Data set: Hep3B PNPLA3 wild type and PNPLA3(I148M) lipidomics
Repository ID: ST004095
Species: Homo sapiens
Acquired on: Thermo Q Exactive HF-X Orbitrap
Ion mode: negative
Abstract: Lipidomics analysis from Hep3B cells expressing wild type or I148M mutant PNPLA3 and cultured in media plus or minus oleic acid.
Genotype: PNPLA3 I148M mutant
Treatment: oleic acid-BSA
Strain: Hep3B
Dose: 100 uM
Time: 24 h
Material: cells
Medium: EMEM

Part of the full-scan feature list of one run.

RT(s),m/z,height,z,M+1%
1340,229.9055,4.6e4,-,-
1342,537.9008,4.2e4,-,-
1343,578.8688,7.5e4,-,-
1344,604.8717,7.4e4,-,-
1344,512.8787,4.0e4,-,-
1345,248.9724,3.9e5,-,-
1345,606.9470,7.5e4,-,-
1345,646.8565,6.1e4,-,-
1345,596.9183,4.1e4,-,-
1346,674.9344,7.5e4,-,-
1346,249.0371,5.0e4,-,-
1347,473.2825,5.4e4,-,-
1351,481.3322,9.0e4,-,-
1360,640.5953,6.6e4,-,-
1360,248.8852,4.8e4,-,-
1363,668.6264,5.6e4,-,-
1364,299.9796,4.3e4,-,-
1366,248.8883,8.5e4,-,-
1366,250.1088,5.1e4,-,-
1366,216.9806,4.6e4,-,-
1367,714.8440,4.6e4,-,-
1368,249.0344,7.7e4,-,-
1368,295.9512,4.5e4,-,-
1382,701.5840,3.2e5,-,-
1382,612.5648,9.1e4,-,-
1383,778.6374,5.0e4,-,-
1383,713.5377,4.3e4,-,-
1385,497.4393,5.0e4,-,-
1386,649.5114,5.7e4,1,27
1386,795.5878,4.2e4,-,-
1388,843.5927,1.5e5,-,-
1388,845.5973,4.3e4,-,-
1390,248.8896,4.6e4,-,-
1390,812.5856,4.5e4,-,-
1391,795.6350,4.6e4,-,-
1393,214.3799,6.4e4,-,-
1393,721.5858,4.5e4,-,-
1394,1095.8534,1.0e5,-,-
1394,777.6338,9.4e4,-,-
1395,742.9221,5.0e4,-,-
1396,583.5307,2.6e5,-,-
1396,781.6080,4.3e4,-,-
1397,541.4642,5.5e4,-,-
1398,582.5305,6.8e4,-,-
1398,610.5614,6.8e4,-,-
1398,529.4714,4.4e4,-,-
1399,747.6165,3.3e5,-,-
1399,297.1528,7.6e4,-,-
1399,728.6029,5.9e4,-,-
1399,499.4182,4.0e4,-,-
1400,539.5048,5.3e4,-,-
1401,453.4312,3.1e5,1,38
1401,397.3685,1.8e5,1,29
1401,551.5408,1.5e5,-,-
1401,286.0267,9.8e4,-,-
1401,757.6463,9.7e4,-,-
1401,383.3531,7.1e4,-,-
1401,817.8382,4.3e4,-,-
1401,615.5031,4.3e4,-,-
1401,686.5914,4.3e4,-,-
1401,782.8317,4.1e4,-,-
1402,481.4625,3.7e5,1,38
1402,467.4468,3.3e5,1,35
1402,425.4000,2.4e5,1,29
1402,495.4782,2.4e5,1,40
1402,523.5094,2.3e5,1,41
1402,241.9959,1.4e5,-,-
1402,727.6004,1.3e5,-,-
1402,249.0334,8.6e4,-,-
1402,498.1532,7.2e4,-,-
1402,296.8929,6.1e4,-,-
1402,761.6043,5.9e4,-,-
1402,594.5913,5.5e4,-,-
1402,810.9095,4.7e4,-,-
1402,599.5076,4.4e4,-,-
1402,471.3870,4.2e4,-,-
1402,860.8476,4.1e4,-,-
1403,439.4155,2.8e5,1,36
1403,709.6463,2.8e5,-,-
1403,537.5252,2.2e5,-,-
1403,565.5565,1.8e5,-,-
1403,579.5722,1.4e5,-,-
1403,485.4197,1.3e5,-,-
1403,411.3843,1.3e5,1,39
1403,483.4419,1.1e5,-,-
1403,248.9481,1.0e5,-,-
1403,455.4105,8.8e4,-,-
1403,572.9242,7.0e4,-,-
1403,249.0301,6.3e4,-,-
1403,369.3373,5.9e4,-,-
1403,830.5927,5.7e4,-,-
1403,242.9943,5.6e4,-,-
1403,297.0590,5.0e4,-,-
1403,493.4628,4.2e4,-,-
1403,696.6579,4.1e4,-,-
1403,659.4538,4.1e4,-,-
1403,465.4309,4.1e4,-,-
1404,248.9725,3.6e5,-,-
1404,555.4988,3.5e5,-,-
1404,499.4355,3.3e5,-,-
1404,744.5988,1.0e5,-,-
1404,248.8915,6.7e4,-,-
1404,685.5885,6.1e4,-,-
1404,216.9805,4.6e4,-,-
1405,609.5582,1.6e5,-,-
1405,581.5274,1.4e5,-,-
1405,525.4706,5.9e4,-,-
1405,542.4860,5.6e4,-,-
1405,637.5899,5.5e4,1,55
1405,265.1477,4.7e4,-,-
1405,299.2591,4.2e4,-,-
1405,713.6203,1.7e5,-,-
1405,710.6497,1.3e5,1,29
1405,1011.8709,1.1e5,-,-
1405,513.4518,1.1e5,-,-
1407,556.5019,1.8e5,-,-
1407,584.5338,1.2e5,-,-
1407,486.4227,4.3e4,-,-
1413,715.6127,1.0e5,-,-
1413,1044.8566,4.0e4,-,-
1414,500.4386,1.3e5,-,-
1416,695.6557,7.9e4,-,-
1417,738.5826,6.0e4,-,-
1421,597.5465,5.8e4,-,-
1421,795.6349,4.3e4,-,-
1422,244.9005,1.7e5,-,-
1423,611.5624,2.0e5,-,-
1423,639.5940,1.3e5,-,-
1423,471.4041,6.5e4,-,-
1424,825.6325,4.3e4,-,-
1429,773.6416,5.8e4,-,-
1430,727.6480,9.2e4,-,-
1430,462.3225,6.9e4,-,-
1433,742.6316,6.5e4,-,-
1434,737.5802,1.2e5,-,-
1434,553.5020,4.1e4,-,-
1436,541.4847,1.0e5,-,-
1436,681.6151,5.3e4,-,-
1436,688.9570,4.1e4,-,-
1437,793.6290,2.8e5,-,-
1438,811.5818,9.9e4,-,-
1438,214.3812,6.0e4,-,-
1439,1012.8744,7.3e4,-,-
1439,277.1444,5.3e4,-,-
1440,528.4700,1.8e5,-,-
1440,702.5874,1.7e5,-,-
1440,248.8890,5.6e4,-,-
1441,743.5952,1.8e5,-,-
1442,248.9450,6.3e4,-,-
1442,557.5025,4.1e4,-,-
1443,726.6449,2.8e5,-,-
1443,1029.8725,9.9e4,-,-
1443,629.4429,5.4e4,-,-
1444,297.1620,5.5e4,-,-
1445,569.5151,7.7e4,-,-
1445,703.5905,5.2e4,-,-
1445,621.4751,4.4e4,1,54
1445,658.4771,4.2e4,-,-
1446,571.4760,4.2e4,-,-
1448,677.5434,5.9e4,-,-
1448,758.6497,5.5e4,-,-
1449,214.3800,7.2e4,-,-
1450,248.8900,4.2e4,-,-
1454,723.6263,4.5e4,-,-
1455,795.5876,5.8e4,-,-
1456,723.6860,6.4e4,-,-
1458,249.0340,4.3e4,-,-
1458,735.5817,3.0e5,-,-
1460,714.6236,9.5e4,-,-
1460,751.7167,4.3e4,-,-
1462,457.3883,7.9e4,-,-
1462,743.6323,5.4e4,-,-
1462,249.0315,4.9e4,-,-
1462,711.6537,4.3e4,-,-
1464,585.5344,4.0e4,-,-
1465,841.6269,4.4e4,-,-
1466,815.5622,4.5e4,-,-
1466,315.2539,4.4e4,-,-
1466,248.9450,5.8e4,-,-
1466,248.8861,4.8e4,-,-
1466,204.0409,4.1e4,-,-
1468,800.6122,4.0e4,-,-
1468,214.3773,5.3e4,-,-
1469,716.6161,5.3e4,-,-
1471,860.5903,2.7e5,1,37
1472,249.0343,4.0e4,-,-
1474,769.5701,1.4e5,-,-
1474,213.9105,5.6e4,-,-
1475,799.6094,1.3e5,-,-
1475,667.6252,9.6e4,-,-
1475,1007.8969,5.2e4,-,-
1476,839.6184,9.8e4,-,-
1476,1079.8581,4.6e4,-,-
1476,514.4543,4.6e4,-,-
1476,686.5919,4.1e4,-,-
1477,748.6189,8.0e4,-,-
1477,717.6108,4.3e4,-,-
1478,513.4334,5.6e4,-,-
1478,625.5774,4.0e4,-,-
1480,720.5898,7.5e4,-,-
1480,713.5374,4.6e4,-,-
1481,823.6233,4.0e4,-,-
1482,657.4745,7.5e4,-,-
1483,719.5865,1.3e5,-,-
1484,798.6059,3.8e5,-,-
1485,816.6068,4.1e4,-,-
1485,685.5056,5.4e4,-,-
1486,825.6317,4.4e4,-,-
1491,1096.8565,1.0e5,1,43
1492,214.3776,5.7e4,-,-
1493,859.5875,3.7e5,-,-
1493,795.6347,4.6e4,-,-
1493,741.5690,4.2e4,-,-
1494,777.6338,1.2e5,-,-
1495,770.5739,6.9e4,-,-
1495,1017.8368,4.5e4,1,89
1496,1027.8660,3.1e5,1,72
1496,815.6040,1.7e5,-,-
1496,794.6324,1.5e5,-,-
1496,1095.8528,1.4e5,-,-
1496,1142.8451,4.6e4,-,-
1496,248.8899,4.2e4,-,-
1497,762.6008,2.5e5,1,53
1497,736.5852,1.5e5,-,-
1497,778.6373,6.2e4,-,-
1497,840.6214,6.0e4,-,-
1497,812.5852,5.2e4,-,-
1498,781.6075,6.5e4,-,-
1498,721.5855,5.2e4,-,-
1498,249.0338,4.4e4,-,-
1499,299.9189,2.5e5,-,-
1500,229.9368,4.8e4,-,-
1500,1141.8422,4.6e4,-,-
1501,843.5925,2.8e5,1,58
1501,236.9299,3.5e5,-,-
1501,656.8852,3.0e5,-,-
1501,204.9398,2.4e5,-,-
1501,233.9302,2.2e5,-,-
1501,724.8727,1.9e5,1,15
1501,234.9291,1.8e5,-,-
1501,238.9318,1.7e5,-,-
1501,230.9312,1.6e5,-,-
1501,202.9391,1.5e5,-,-
1501,232.9300,1.4e5,-,-
1501,792.8607,9.6e4,-,-
1501,203.9404,9.0e4,-,-
1501,435.8936,8.9e4,-,-
1501,206.9419,8.4e4,-,-
1501,860.8483,7.9e4,-,-
1501,235.9306,5.4e4,-,-
1501,876.8227,5.2e4,-,-
1501,390.8701,4.3e4,1,29
1502,468.8963,3.1e5,-,-
1502,536.8841,2.6e5,-,-
1502,604.8716,2.1e5,-,-
1502,582.8798,1.6e5,1,18
1502,367.9064,1.5e5,1,12
1502,566.9031,1.4e5,1,30
1502,650.8673,1.4e5,1,15
1502,672.8591,1.3e5,-,-
1502,740.8471,1.1e5,-,-
1502,634.8905,1.0e5,-,-
1502,718.8544,9.7e4,-,-
1502,702.8784,5.8e4,-,-
1502,274.0878,5.8e4,-,-
1502,808.8331,5.7e4,-,-
1502,786.8432,5.5e4,-,-
1502,624.8673,5.4e4,-,-
1502,540.9042,5.2e4,-,-
1502,371.9008,5.1e4,-,-
1502,506.9816,5.0e4,-,-
1502,216.9806,4.8e4,-,-
1502,552.8573,4.7e4,-,-
1502,439.8885,4.7e4,-,-
1502,260.0357,4.2e4,-,-
1502,692.8548,4.2e4,-,-
1503,264.9343,4.2e5,-,-
1503,400.9090,3.6e5,-,-
1503,446.9053,3.0e5,1,6
1503,430.9280,2.6e5,1,18
1503,514.8926,2.4e5,1,10
1503,498.9157,1.6e5,1,30
1503,288.1398,1.4e5,1,20
1503,462.8794,1.0e5,-,-
1503,362.8755,9.9e4,1,24
1503,394.8917,9.5e4,-,-
1503,336.9415,8.7e4,-,-
1503,530.8669,8.0e4,-,-
1503,404.9295,7.3e4,-,-
1503,326.9046,7.2e4,-,-
1503,666.8418,6.6e4,-,-
1503,396.8909,6.0e4,-,-
1503,408.9335,5.9e4,-,-
1503,492.8985,5.9e4,-,-
1503,472.9165,5.8e4,-,-
1503,598.8539,5.8e4,-,-
1503,688.8328,5.3e4,-,-
1503,576.8631,4.8e4,-,-
1503,802.8190,4.7e4,-,-
1503,556.8795,4.3e4,-,-
1503,254.9167,4.1e4,-,-
1504,272.9590,1.2e5,1,26
1504,424.9114,9.7e4,-,-
1504,260.9162,8.3e4,-,-
1504,328.9036,7.3e4,-,-
1504,560.8852,5.3e4,-,-
1504,508.8760,5.2e4,-,-
1504,268.9540,5.1e4,-,-
1504,303.9132,4.7e4,-,-
1504,340.9462,4.6e4,-,-
1504,628.8735,4.4e4,-,-
1504,673.4816,4.3e4,-,-
1504,258.9173,4.3e4,-,-
1504,245.9834,4.2e4,-,-
1505,202.9284,3.2e5,-,-
1505,288.9365,2.7e5,1,15
1505,356.9239,1.1e5,1,15
1508,219.8782,2.5e5,-,-
1508,216.8792,2.0e5,-,-
1508,218.8775,1.4e5,-,-
1508,352.8537,5.9e4,-,-
1508,788.5453,4.6e4,1,47
1509,222.8778,3.8e5,-,-
1509,220.8771,2.5e5,-,-
1509,224.8799,1.7e5,-,-
1509,221.8784,1.4e5,-,-
1509,804.5764,1.0e5,1,33
1509,225.8970,6.1e4,-,-
1509,830.5924,5.4e4,1,49
1510,203.0597,2.1e5,1,9
1510,372.9014,1.2e5,1,9
1510,217.1121,6.2e4,1,12
1510,440.8886,5.5e4,-,-
1511,570.8466,5.6e4,-,-
1511,256.8739,5.5e4,-,-
1512,322.8866,7.2e4,-,-
1512,502.8595,4.9e4,1,12
1512,230.9556,4.4e4,-,-
1513,232.7636,1.9e5,-,-
1513,234.7612,1.2e5,-,-
1513,230.7660,1.1e5,-,-
1513,214.8789,7.4e4,-,-
1513,212.8948,4.5e4,-,-
1513,236.7587,4.3e4,-,-
1514,434.8718,7.0e4,1,8
1520,256.9550,5.3e4,-,-
1735,214.4013,4.3e4,-,-
